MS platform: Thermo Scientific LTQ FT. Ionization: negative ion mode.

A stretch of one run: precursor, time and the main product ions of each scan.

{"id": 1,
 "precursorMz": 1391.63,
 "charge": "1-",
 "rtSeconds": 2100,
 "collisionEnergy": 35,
 "ions": [[933.22, 16], [1047.41, 11], [1066.48, 9], [1226.58, 12], [1227.36, 36], [1228.42, 23], [1230.60, 10], [1258.41, 14], [1351.39, 20], [1354.12, 11], [1368.47, 14], [1369.24, 100], [1370.32, 56], [1371.39, 55]]}

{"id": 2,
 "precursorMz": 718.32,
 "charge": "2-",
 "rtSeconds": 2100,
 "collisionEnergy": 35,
 "ions": [[649.30, 3], [672.17, 26], [672.83, 17], [694.06, 4], [695.30, 100], [1345.27, 34], [1346.41, 17]]}

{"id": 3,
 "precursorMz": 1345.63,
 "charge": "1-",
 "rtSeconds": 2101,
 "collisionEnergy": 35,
 "ions": [[889.32, 10], [890.39, 5], [1049.33, 4], [1050.45, 4], [1051.39, 25], [1052.47, 15], [1181.44, 17], [1182.62, 18], [1183.41, 77], [1184.38, 49], [1211.36, 21], [1212.66, 20], [1213.43, 100], [1214.39, 49]]}

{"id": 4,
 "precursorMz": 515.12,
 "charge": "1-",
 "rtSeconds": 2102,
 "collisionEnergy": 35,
 "ions": [[172.92, 4], [203.01, 12], [255.02, 4], [299.00, 14], [316.95, 8], [335.07, 5], [353.03, 100], [354.12, 18]]}

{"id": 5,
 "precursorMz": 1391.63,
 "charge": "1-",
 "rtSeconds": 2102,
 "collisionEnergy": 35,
 "ions": [[1046.23, 22], [1066.66, 22], [1226.71, 28], [1227.71, 19], [1228.87, 16], [1257.44, 21], [1260.74, 15], [1342.58, 28], [1344.81, 15], [1350.54, 38], [1369.57, 100], [1370.56, 69], [1371.62, 30], [1372.60, 22]]}

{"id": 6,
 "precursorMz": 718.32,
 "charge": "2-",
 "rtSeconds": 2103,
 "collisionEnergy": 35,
 "ions": [[649.15, 3], [672.37, 46], [695.05, 100], [695.67, 26], [1345.35, 41], [1346.36, 22]]}

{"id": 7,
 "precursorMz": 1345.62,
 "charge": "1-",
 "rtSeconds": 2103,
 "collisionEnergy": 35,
 "ions": [[889.34, 11], [890.33, 4], [1049.34, 5], [1050.63, 5], [1051.43, 27], [1052.47, 15], [1181.42, 21], [1183.31, 98], [1184.41, 44], [1211.35, 27], [1212.64, 23], [1213.41, 100], [1214.36, 54]]}

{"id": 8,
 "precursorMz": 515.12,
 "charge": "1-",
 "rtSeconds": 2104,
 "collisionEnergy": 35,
 "ions": [[173.00, 4], [203.07, 9], [255.12, 5], [298.96, 11], [317.04, 6], [335.08, 5], [353.03, 100], [354.00, 14]]}

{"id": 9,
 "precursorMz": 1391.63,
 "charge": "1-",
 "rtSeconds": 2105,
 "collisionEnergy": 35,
 "ions": [[934.53, 20], [1046.37, 16], [1065.31, 16], [1227.52, 57], [1229.42, 32], [1256.66, 15], [1257.33, 24], [1258.81, 25], [1343.81, 20], [1345.07, 23], [1368.21, 17], [1369.59, 100], [1370.61, 33], [1371.54, 31]]}

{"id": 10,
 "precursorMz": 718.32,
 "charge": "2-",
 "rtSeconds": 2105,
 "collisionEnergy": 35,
 "ions": [[649.14, 4], [671.12, 4], [672.39, 37], [694.11, 8], [695.20, 100], [1343.31, 4], [1344.41, 6], [1345.38, 28], [1346.39, 17]]}

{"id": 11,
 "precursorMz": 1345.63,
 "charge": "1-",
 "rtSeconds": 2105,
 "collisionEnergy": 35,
 "ions": [[889.43, 8], [890.38, 4], [1049.42, 7], [1050.64, 6], [1051.39, 28], [1052.47, 15], [1181.34, 34], [1182.56, 21], [1183.45, 83], [1184.37, 43], [1211.38, 38], [1212.64, 27], [1213.52, 100], [1214.53, 51]]}

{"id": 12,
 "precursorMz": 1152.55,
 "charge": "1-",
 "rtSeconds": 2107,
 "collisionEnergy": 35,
 "ions": [[1106.25, 100]]}

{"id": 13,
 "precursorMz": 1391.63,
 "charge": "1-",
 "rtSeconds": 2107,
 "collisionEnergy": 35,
 "ions": [[831.05, 18], [1169.54, 74], [1170.44, 17], [1226.88, 41], [1230.19, 17], [1259.59, 15], [1305.29, 15], [1343.83, 15], [1350.39, 16], [1356.38, 19], [1369.45, 99], [1370.52, 47], [1371.40, 100], [1372.38, 23]]}

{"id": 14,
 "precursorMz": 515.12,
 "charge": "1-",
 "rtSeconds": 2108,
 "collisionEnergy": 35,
 "ions": [[173.01, 4], [179.08, 3], [202.99, 12], [255.11, 6], [298.92, 12], [317.04, 7], [335.00, 6], [353.01, 100], [354.03, 16], [446.75, 4]]}

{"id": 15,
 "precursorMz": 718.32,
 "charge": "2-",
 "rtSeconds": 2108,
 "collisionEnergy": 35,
 "ions": [[649.33, 6], [650.24, 3], [671.36, 23], [672.36, 46], [673.21, 4], [686.03, 6], [694.28, 32], [695.28, 100], [1343.35, 14], [1344.40, 11], [1345.44, 30], [1346.40, 13]]}

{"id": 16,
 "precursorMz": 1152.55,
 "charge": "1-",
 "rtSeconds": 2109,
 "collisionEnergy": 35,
 "ions": [[1106.16, 100]]}

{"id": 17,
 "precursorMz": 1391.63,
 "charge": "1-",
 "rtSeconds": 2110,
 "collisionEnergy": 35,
 "ions": [[1047.38, 41], [1065.30, 49], [1170.38, 40], [1225.95, 24], [1227.28, 83], [1228.23, 59], [1229.49, 27], [1257.41, 31], [1344.20, 82], [1356.37, 37], [1368.21, 39], [1369.49, 100], [1370.52, 40], [1371.60, 28]]}

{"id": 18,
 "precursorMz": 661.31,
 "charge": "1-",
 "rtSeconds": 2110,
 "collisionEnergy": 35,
 "ions": [[599.30, 100], [600.33, 36], [601.29, 12], [615.17, 7]]}

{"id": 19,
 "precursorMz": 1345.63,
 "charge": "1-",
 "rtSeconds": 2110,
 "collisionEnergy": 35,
 "ions": [[887.41, 10], [889.36, 7], [1049.27, 19], [1050.38, 11], [1051.39, 20], [1052.51, 9], [1181.34, 96], [1182.43, 47], [1183.42, 69], [1184.41, 34], [1211.39, 100], [1212.39, 54], [1213.41, 75], [1214.35, 39]]}

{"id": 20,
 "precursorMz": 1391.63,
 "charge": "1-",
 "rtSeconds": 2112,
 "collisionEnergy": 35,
 "ions": [[933.46, 29], [1065.00, 18], [1169.73, 19], [1227.41, 57], [1229.85, 50], [1256.31, 23], [1257.25, 19], [1258.30, 32], [1299.09, 16], [1355.16, 59], [1368.99, 100], [1369.80, 50], [1370.59, 21], [1372.67, 43]]}

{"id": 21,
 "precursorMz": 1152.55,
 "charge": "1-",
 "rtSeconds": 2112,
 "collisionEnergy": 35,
 "ions": [[1106.23, 100]]}

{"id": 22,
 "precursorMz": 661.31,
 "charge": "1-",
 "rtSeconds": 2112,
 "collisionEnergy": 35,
 "ions": [[599.25, 100], [600.29, 35], [601.27, 14], [615.14, 5]]}

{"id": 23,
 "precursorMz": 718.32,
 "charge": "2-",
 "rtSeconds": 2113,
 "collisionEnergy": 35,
 "ions": [[578.13, 6], [650.04, 5], [651.38, 6], [671.37, 63], [672.39, 55], [673.12, 6], [686.10, 10], [694.01, 68], [694.93, 100], [695.63, 37], [1343.38, 46], [1344.45, 41], [1345.46, 50], [1346.48, 20]]}

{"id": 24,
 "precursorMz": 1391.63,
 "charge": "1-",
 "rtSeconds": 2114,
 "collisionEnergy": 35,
 "ions": [[1226.48, 48], [1227.49, 65], [1228.45, 95], [1229.48, 89], [1256.37, 51], [1257.42, 91], [1258.53, 42], [1344.50, 31], [1355.72, 30], [1358.78, 48], [1368.45, 42], [1369.51, 100], [1370.18, 47], [1375.60, 31]]}

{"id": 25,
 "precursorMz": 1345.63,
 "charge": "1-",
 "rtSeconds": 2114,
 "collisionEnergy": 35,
 "ions": [[887.37, 8], [889.39, 9], [1049.36, 18], [1050.39, 12], [1051.37, 21], [1052.48, 10], [1181.41, 88], [1182.41, 55], [1183.46, 72], [1184.57, 25], [1211.36, 100], [1212.38, 42], [1213.38, 73], [1214.51, 27]]}

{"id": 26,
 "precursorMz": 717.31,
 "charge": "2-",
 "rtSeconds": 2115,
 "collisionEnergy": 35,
 "ions": [[553.04, 3], [649.24, 18], [650.30, 5], [669.02, 6], [670.12, 10], [671.31, 100], [672.14, 19], [673.07, 5], [686.12, 8], [694.19, 74], [695.13, 19], [1343.34, 53], [1344.44, 19], [1345.46, 7]]}

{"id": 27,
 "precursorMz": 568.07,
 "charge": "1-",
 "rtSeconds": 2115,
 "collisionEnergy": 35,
 "ions": [[206.98, 18], [218.98, 8], [304.08, 18], [347.87, 100], [498.96, 3], [500.71, 14], [510.39, 4], [520.84, 8], [521.82, 12], [523.01, 3]]}

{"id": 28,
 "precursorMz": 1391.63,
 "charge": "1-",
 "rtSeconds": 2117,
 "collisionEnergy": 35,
 "ions": [[1066.06, 36], [1098.50, 19], [1139.41, 22], [1227.71, 37], [1228.51, 84], [1256.49, 45], [1343.30, 35], [1344.04, 31], [1351.94, 23], [1355.15, 31], [1363.44, 28], [1369.44, 100], [1370.59, 42], [1371.33, 37]]}

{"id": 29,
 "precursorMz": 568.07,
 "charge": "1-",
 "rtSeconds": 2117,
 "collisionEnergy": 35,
 "ions": [[206.90, 17], [218.81, 8], [304.11, 18], [347.89, 100], [348.92, 5], [500.67, 8], [508.80, 5], [510.71, 4], [521.09, 4], [522.10, 8], [522.88, 3], [524.39, 6], [534.13, 4]]}

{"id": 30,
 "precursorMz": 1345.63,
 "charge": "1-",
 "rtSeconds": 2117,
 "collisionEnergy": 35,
 "ions": [[887.32, 7], [889.34, 10], [1049.32, 15], [1050.33, 10], [1051.34, 27], [1052.32, 13], [1181.35, 80], [1182.38, 38], [1183.41, 80], [1184.40, 37], [1211.38, 84], [1212.39, 41], [1213.40, 100], [1214.36, 50]]}

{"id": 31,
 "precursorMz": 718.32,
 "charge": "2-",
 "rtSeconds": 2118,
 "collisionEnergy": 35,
 "ions": [[649.22, 13], [650.31, 8], [651.30, 5], [671.30, 40], [672.42, 67], [673.33, 6], [686.02, 14], [687.12, 5], [694.25, 46], [695.26, 100], [1343.36, 15], [1344.70, 15], [1345.43, 33], [1346.45, 18]]}

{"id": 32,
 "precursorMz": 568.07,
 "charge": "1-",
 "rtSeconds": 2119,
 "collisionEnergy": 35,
 "ions": [[207.06, 20], [219.04, 4], [304.13, 23], [347.85, 100], [348.98, 5], [432.47, 3], [500.00, 3], [500.94, 8], [508.88, 4], [520.67, 7], [521.91, 11], [524.16, 3], [535.94, 3]]}

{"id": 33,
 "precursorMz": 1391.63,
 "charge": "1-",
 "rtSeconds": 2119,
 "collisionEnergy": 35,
 "ions": [[1047.57, 27], [1065.35, 100], [1066.49, 27], [1227.38, 22], [1229.54, 25], [1257.38, 32], [1258.62, 21], [1260.42, 32], [1344.12, 39], [1346.31, 22], [1355.52, 61], [1356.58, 38], [1369.04, 74], [1370.43, 30]]}

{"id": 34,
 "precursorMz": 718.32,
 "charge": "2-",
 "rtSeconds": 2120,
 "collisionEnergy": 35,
 "ions": [[578.16, 7], [649.16, 16], [651.27, 7], [671.02, 17], [671.88, 18], [672.62, 34], [686.06, 15], [687.13, 6], [694.31, 40], [695.26, 100], [696.27, 5], [1343.36, 9], [1345.35, 32], [1346.47, 21]]}

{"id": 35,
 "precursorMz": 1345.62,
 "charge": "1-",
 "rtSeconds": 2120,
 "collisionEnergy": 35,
 "ions": [[889.30, 7], [890.35, 4], [1049.33, 13], [1050.51, 8], [1051.43, 22], [1052.46, 15], [1181.36, 46], [1182.37, 26], [1183.42, 89], [1184.42, 39], [1211.39, 53], [1212.37, 28], [1213.40, 100], [1214.41, 52]]}

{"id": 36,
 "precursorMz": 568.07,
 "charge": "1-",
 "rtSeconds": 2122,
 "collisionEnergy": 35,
 "ions": [[207.04, 18], [218.75, 5], [304.03, 16], [347.83, 100], [500.20, 5], [500.85, 6], [521.62, 3]]}

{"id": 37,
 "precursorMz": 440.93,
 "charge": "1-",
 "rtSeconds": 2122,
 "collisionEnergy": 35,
 "ions": [[160.94, 10], [162.96, 9], [218.90, 100], [219.92, 21], [220.89, 72], [221.95, 4], [286.84, 12], [288.73, 6], [372.79, 17], [373.77, 4], [394.38, 8], [395.09, 8], [396.12, 5], [396.95, 6]]}

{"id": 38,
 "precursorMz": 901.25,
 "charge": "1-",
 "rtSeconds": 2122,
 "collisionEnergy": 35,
 "ions": [[601.17, 3], [707.10, 100], [708.04, 31], [721.03, 7], [725.09, 46], [726.10, 18], [739.05, 25], [740.20, 8], [751.13, 4], [833.16, 7], [854.69, 3]]}

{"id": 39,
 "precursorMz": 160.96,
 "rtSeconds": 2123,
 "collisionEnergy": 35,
 "ions": [[88.86, 5], [94.78, 6], [100.94, 8], [112.89, 25], [115.06, 6], [117.00, 4], [124.91, 81], [125.93, 11], [131.08, 22], [132.03, 4], [132.86, 3], [133.85, 4], [143.00, 15], [160.93, 100]]}

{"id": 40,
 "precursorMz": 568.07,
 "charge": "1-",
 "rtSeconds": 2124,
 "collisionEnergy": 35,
 "ions": [[206.98, 19], [218.83, 3], [303.93, 18], [324.61, 4], [347.92, 100], [500.74, 11], [510.81, 4], [521.17, 4], [521.95, 9], [522.83, 9]]}

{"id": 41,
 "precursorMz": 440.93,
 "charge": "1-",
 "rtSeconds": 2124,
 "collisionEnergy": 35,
 "ions": [[161.02, 12], [162.95, 10], [218.83, 100], [219.87, 17], [220.91, 79], [286.97, 14], [288.92, 10], [371.89, 3], [372.89, 12], [394.90, 7], [396.70, 7]]}

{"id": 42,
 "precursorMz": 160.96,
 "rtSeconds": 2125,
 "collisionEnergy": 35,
 "ions": [[88.71, 10], [100.78, 7], [112.86, 24], [115.06, 8], [117.03, 12], [120.09, 3], [124.88, 87], [131.15, 10], [142.98, 17], [160.88, 100]]}

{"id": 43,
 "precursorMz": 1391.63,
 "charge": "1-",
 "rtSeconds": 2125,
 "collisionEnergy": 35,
 "ions": [[1047.32, 12], [1048.04, 3], [1065.30, 100], [1066.39, 43], [1067.39, 11], [1257.45, 4], [1344.22, 4], [1355.41, 42], [1356.54, 5], [1369.48, 3]]}

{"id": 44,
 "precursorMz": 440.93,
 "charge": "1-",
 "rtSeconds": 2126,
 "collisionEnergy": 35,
 "ions": [[161.01, 12], [162.90, 11], [218.97, 100], [219.85, 17], [220.94, 87], [221.87, 5], [286.89, 12], [288.82, 7], [356.83, 3], [371.75, 5], [372.77, 19], [373.91, 4], [394.75, 7], [396.85, 8]]}

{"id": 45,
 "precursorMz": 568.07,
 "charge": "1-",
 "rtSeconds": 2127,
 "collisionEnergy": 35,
 "ions": [[207.02, 25], [218.98, 5], [304.09, 18], [347.84, 100], [498.85, 5], [500.07, 3], [500.71, 10], [509.03, 3], [521.86, 7], [522.79, 5]]}

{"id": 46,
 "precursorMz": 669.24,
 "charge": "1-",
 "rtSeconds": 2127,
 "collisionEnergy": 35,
 "ions": [[262.15, 7], [447.04, 7], [507.04, 100], [508.14, 18]]}

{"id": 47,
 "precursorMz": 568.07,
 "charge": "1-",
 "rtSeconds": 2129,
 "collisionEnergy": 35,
 "ions": [[207.05, 22], [219.01, 5], [304.10, 18], [324.94, 4], [347.79, 100], [348.79, 5], [432.63, 3], [484.81, 4], [500.80, 11], [520.89, 4], [521.71, 7], [522.99, 4]]}

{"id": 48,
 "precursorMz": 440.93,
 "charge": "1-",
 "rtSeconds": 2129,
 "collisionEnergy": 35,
 "ions": [[160.90, 9], [162.93, 6], [218.82, 100], [219.97, 17], [220.95, 66], [286.88, 12], [288.87, 7], [371.92, 6], [372.77, 20], [394.01, 3], [394.61, 5], [395.22, 4], [396.98, 5], [397.79, 4]]}

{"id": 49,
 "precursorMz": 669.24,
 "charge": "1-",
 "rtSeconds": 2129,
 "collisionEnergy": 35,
 "ions": [[262.06, 4], [405.12, 4], [446.98, 8], [507.07, 100], [508.15, 19], [621.75, 4], [623.42, 4]]}

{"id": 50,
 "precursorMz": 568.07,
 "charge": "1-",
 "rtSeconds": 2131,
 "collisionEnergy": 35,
 "ions": [[206.97, 17], [304.16, 18], [347.91, 100], [349.01, 4], [498.65, 4], [500.82, 12], [508.96, 5], [521.90, 5], [522.98, 5], [534.11, 5]]}

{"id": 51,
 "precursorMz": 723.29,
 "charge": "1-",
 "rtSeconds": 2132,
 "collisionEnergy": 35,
 "ions": [[617.05, 5], [618.10, 3], [647.22, 4], [649.10, 100], [650.12, 35], [658.96, 5], [677.17, 6], [678.43, 3], [691.08, 44], [692.12, 14]]}

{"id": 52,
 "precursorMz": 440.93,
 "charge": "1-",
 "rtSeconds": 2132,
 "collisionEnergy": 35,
 "ions": [[160.92, 11], [162.91, 6], [218.80, 100], [219.91, 19], [220.94, 72], [222.02, 4], [286.83, 9], [288.96, 4], [372.79, 14], [373.82, 4], [394.93, 8], [396.52, 6], [398.05, 3]]}

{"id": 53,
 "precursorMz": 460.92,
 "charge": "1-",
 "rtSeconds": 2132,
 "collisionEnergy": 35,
 "ions": [[160.91, 5], [218.82, 7], [392.86, 5], [402.78, 100], [403.80, 13], [413.96, 8], [414.94, 5], [415.94, 6]]}

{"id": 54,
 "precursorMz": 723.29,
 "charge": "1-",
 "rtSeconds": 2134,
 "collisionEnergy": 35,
 "ions": [[617.13, 6], [648.42, 5], [649.09, 100], [650.14, 29], [659.05, 3], [663.01, 3], [676.87, 4], [689.03, 5], [691.01, 47], [692.11, 19]]}

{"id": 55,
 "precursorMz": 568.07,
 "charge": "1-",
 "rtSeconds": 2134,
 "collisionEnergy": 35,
 "ions": [[207.07, 19], [218.89, 6], [304.11, 13], [322.73, 4], [347.84, 100], [348.95, 5], [500.85, 7], [520.79, 3], [521.80, 5], [522.92, 5]]}

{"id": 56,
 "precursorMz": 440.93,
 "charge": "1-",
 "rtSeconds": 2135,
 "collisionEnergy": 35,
 "ions": [[160.94, 7], [162.82, 6], [218.86, 100], [219.82, 16], [220.84, 87], [286.89, 10], [288.90, 8], [371.04, 4], [371.89, 4], [372.77, 22], [394.98, 5], [395.79, 4], [396.74, 6]]}

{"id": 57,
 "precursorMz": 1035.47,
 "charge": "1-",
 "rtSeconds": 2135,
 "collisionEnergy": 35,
 "ions": [[991.33, 100]]}

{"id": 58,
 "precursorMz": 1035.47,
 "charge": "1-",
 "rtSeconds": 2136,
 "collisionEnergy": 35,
 "ions": [[991.35, 100]]}

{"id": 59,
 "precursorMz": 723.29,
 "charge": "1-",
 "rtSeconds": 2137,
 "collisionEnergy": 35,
 "ions": [[617.18, 6], [649.14, 100], [650.14, 29], [659.12, 4], [677.13, 4], [689.05, 9], [691.05, 53], [692.20, 15]]}

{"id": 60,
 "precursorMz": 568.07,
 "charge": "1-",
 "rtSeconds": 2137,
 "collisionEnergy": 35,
 "ions": [[207.06, 20], [304.18, 13], [347.86, 100], [498.76, 4], [500.73, 4], [521.65, 6], [523.19, 4], [536.10, 4]]}

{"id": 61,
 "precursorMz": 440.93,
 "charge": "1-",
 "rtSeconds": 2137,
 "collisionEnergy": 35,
 "ions": [[161.00, 11], [163.00, 7], [218.83, 100], [219.83, 9], [220.88, 73], [286.83, 12], [288.94, 7], [371.82, 4], [372.79, 16], [373.87, 6], [394.23, 7], [394.93, 7], [396.14, 4], [396.77, 6]]}

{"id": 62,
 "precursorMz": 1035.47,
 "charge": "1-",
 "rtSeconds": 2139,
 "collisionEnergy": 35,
 "ions": [[991.35, 100]]}

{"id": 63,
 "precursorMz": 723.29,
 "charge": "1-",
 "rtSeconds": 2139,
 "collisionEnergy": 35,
 "ions": [[617.22, 6], [618.17, 4], [647.26, 3], [649.12, 100], [650.13, 38], [653.86, 5], [654.84, 3], [659.18, 3], [677.11, 7], [678.14, 5], [689.06, 23], [690.39, 13], [691.11, 47], [692.19, 16]]}

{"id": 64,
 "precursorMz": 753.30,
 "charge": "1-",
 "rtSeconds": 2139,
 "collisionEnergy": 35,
 "ions": [[720.99, 100]]}

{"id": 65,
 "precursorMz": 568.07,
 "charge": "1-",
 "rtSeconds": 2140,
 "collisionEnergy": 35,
 "ions": [[207.07, 21], [218.88, 5], [304.08, 17], [347.76, 100], [499.09, 3], [500.13, 4], [500.88, 7], [520.77, 5], [521.74, 6], [522.89, 5], [523.68, 3], [524.73, 5], [536.24, 6]]}

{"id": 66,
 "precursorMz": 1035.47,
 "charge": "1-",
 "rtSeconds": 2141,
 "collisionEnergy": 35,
 "ions": [[991.31, 100]]}

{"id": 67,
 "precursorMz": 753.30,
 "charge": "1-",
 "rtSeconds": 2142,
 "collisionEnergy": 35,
 "ions": [[721.00, 100]]}

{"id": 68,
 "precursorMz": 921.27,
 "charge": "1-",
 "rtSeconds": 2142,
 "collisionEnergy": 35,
 "ions": [[300.94, 3], [609.04, 6], [723.06, 30], [724.10, 9], [741.10, 100], [742.13, 27], [875.11, 5], [877.14, 39], [878.08, 16], [902.98, 4]]}

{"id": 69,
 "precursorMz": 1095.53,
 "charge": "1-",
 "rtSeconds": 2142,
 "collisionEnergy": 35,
 "ions": [[653.73, 5], [755.32, 4], [871.99, 8], [887.96, 4], [933.41, 7], [947.53, 6], [1006.09, 5], [1028.39, 5], [1047.28, 100], [1048.33, 65], [1049.35, 23], [1051.97, 8], [1075.49, 10], [1077.26, 6]]}

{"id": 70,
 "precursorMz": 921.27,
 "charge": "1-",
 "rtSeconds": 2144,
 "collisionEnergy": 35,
 "ions": [[301.04, 5], [609.16, 6], [723.04, 33], [724.22, 10], [741.08, 100], [742.08, 36], [877.14, 46], [878.25, 17], [903.08, 6]]}

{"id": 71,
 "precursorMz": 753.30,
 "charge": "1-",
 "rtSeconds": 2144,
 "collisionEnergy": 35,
 "ions": [[721.09, 100]]}

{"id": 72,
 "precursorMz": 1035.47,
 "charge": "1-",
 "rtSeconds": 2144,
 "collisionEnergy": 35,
 "ions": [[991.37, 100]]}

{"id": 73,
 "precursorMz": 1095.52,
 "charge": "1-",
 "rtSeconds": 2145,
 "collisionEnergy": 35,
 "ions": [[748.11, 6], [781.79, 6], [801.07, 5], [933.46, 4], [1026.36, 14], [1047.23, 100], [1048.21, 59], [1049.11, 28], [1050.08, 9], [1058.01, 7], [1061.30, 5], [1073.31, 12], [1075.17, 13], [1076.05, 13]]}

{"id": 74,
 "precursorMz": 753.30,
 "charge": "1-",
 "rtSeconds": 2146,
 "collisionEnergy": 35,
 "ions": [[721.01, 100]]}

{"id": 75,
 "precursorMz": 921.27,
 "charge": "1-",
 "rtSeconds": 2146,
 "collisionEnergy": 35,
 "ions": [[301.09, 4], [609.13, 5], [723.10, 26], [724.08, 10], [741.07, 100], [742.07, 30], [872.85, 3], [875.06, 4], [877.12, 46], [878.12, 20], [903.26, 4]]}

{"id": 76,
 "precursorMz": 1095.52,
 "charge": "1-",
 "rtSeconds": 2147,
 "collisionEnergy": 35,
 "ions": [[744.18, 8], [876.90, 6], [911.43, 5], [996.40, 8], [1007.06, 7], [1047.22, 100], [1048.17, 46], [1049.38, 29], [1050.38, 6], [1063.53, 5], [1071.87, 7], [1073.22, 9], [1075.37, 26], [1076.06, 12]]}

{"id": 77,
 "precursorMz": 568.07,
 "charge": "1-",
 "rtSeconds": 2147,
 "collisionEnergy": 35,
 "ions": [[207.04, 17], [218.91, 4], [304.11, 23], [322.82, 4], [347.82, 100], [499.83, 4], [500.79, 9], [508.90, 4], [520.77, 8], [522.73, 5], [524.08, 5], [536.06, 27], [537.00, 9]]}

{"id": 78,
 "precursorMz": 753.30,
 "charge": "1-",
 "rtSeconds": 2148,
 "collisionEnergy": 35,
 "ions": [[720.99, 100]]}

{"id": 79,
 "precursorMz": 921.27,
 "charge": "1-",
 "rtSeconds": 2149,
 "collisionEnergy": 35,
 "ions": [[301.04, 4], [609.08, 4], [723.02, 29], [723.99, 10], [727.82, 3], [741.14, 100], [742.13, 27], [873.25, 3], [873.94, 4], [875.09, 4], [877.10, 46], [878.13, 16], [903.13, 3]]}

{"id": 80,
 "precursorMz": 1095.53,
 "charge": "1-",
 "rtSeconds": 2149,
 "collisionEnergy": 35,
 "ions": [[711.26, 8], [873.88, 9], [896.22, 8], [932.22, 12], [933.33, 8], [1016.99, 8], [1026.75, 9], [1028.23, 10], [1046.10, 7], [1047.19, 100], [1048.35, 71], [1049.37, 14], [1051.04, 16], [1074.61, 17]]}

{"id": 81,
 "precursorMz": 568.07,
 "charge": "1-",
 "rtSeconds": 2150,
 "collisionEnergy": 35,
 "ions": [[207.01, 26], [218.90, 5], [304.14, 13], [347.36, 11], [347.96, 100], [348.90, 9], [498.64, 4], [500.75, 15], [520.64, 4], [521.80, 9], [522.91, 8], [524.34, 7], [536.16, 45], [537.23, 14]]}

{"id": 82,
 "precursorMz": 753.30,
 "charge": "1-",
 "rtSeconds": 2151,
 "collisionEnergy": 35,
 "ions": [[721.07, 100]]}

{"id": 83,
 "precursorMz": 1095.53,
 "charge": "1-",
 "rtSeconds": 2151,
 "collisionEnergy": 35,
 "ions": [[817.09, 18], [874.42, 11], [1030.95, 15], [1046.05, 11], [1047.13, 100], [1048.22, 85], [1049.10, 38], [1049.88, 12], [1060.31, 17], [1061.00, 12], [1073.18, 13], [1073.91, 14], [1075.35, 33], [1079.87, 20]]}

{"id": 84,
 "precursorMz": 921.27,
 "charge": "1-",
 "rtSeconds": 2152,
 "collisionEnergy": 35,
 "ions": [[301.00, 4], [609.05, 5], [723.01, 37], [724.01, 11], [727.71, 5], [741.12, 100], [742.12, 37], [873.16, 6], [874.32, 4], [875.23, 11], [876.11, 5], [877.10, 59], [878.13, 27], [903.05, 7]]}

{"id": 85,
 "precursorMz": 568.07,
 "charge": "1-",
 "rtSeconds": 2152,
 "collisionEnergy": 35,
 "ions": [[207.03, 14], [218.90, 4], [304.09, 17], [322.80, 4], [347.82, 100], [348.84, 6], [500.31, 5], [500.91, 4], [521.91, 4], [522.86, 6], [524.11, 5], [536.02, 38], [537.05, 12], [550.46, 3]]}

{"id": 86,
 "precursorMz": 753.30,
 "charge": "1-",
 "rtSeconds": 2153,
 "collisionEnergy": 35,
 "ions": [[720.53, 9], [721.13, 100]]}

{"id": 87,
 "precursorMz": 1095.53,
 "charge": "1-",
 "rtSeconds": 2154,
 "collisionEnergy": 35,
 "ions": [[802.47, 11], [873.99, 12], [933.22, 13], [1024.92, 13], [1047.30, 99], [1048.31, 100], [1049.09, 21], [1049.77, 13], [1050.59, 14], [1051.62, 16], [1064.55, 12], [1073.41, 13], [1075.47, 12], [1077.19, 21]]}

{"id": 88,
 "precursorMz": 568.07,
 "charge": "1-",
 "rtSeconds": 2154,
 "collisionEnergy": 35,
 "ions": [[206.98, 24], [304.13, 14], [347.81, 100], [348.94, 4], [498.91, 6], [500.82, 12], [508.65, 5], [520.70, 4], [521.94, 7], [522.96, 8], [524.14, 9], [536.14, 30], [537.16, 8]]}

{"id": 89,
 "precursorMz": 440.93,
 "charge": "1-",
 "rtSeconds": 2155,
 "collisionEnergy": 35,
 "ions": [[160.98, 7], [162.95, 10], [218.81, 100], [219.89, 14], [220.95, 64], [221.96, 3], [286.77, 12], [288.89, 5], [304.89, 5], [372.66, 16], [394.51, 5], [395.16, 7], [396.06, 4], [396.81, 4]]}

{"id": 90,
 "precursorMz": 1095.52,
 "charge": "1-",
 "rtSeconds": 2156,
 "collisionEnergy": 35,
 "ions": [[745.12, 19], [873.08, 13], [945.69, 11], [947.87, 13], [966.13, 12], [1013.37, 11], [1047.22, 100], [1048.32, 41], [1049.16, 30], [1062.34, 12], [1072.70, 17], [1073.52, 12], [1076.30, 13], [1077.18, 16]]}

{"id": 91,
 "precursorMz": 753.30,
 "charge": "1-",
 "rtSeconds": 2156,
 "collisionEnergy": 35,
 "ions": [[705.64, 3], [707.95, 3], [721.06, 100]]}
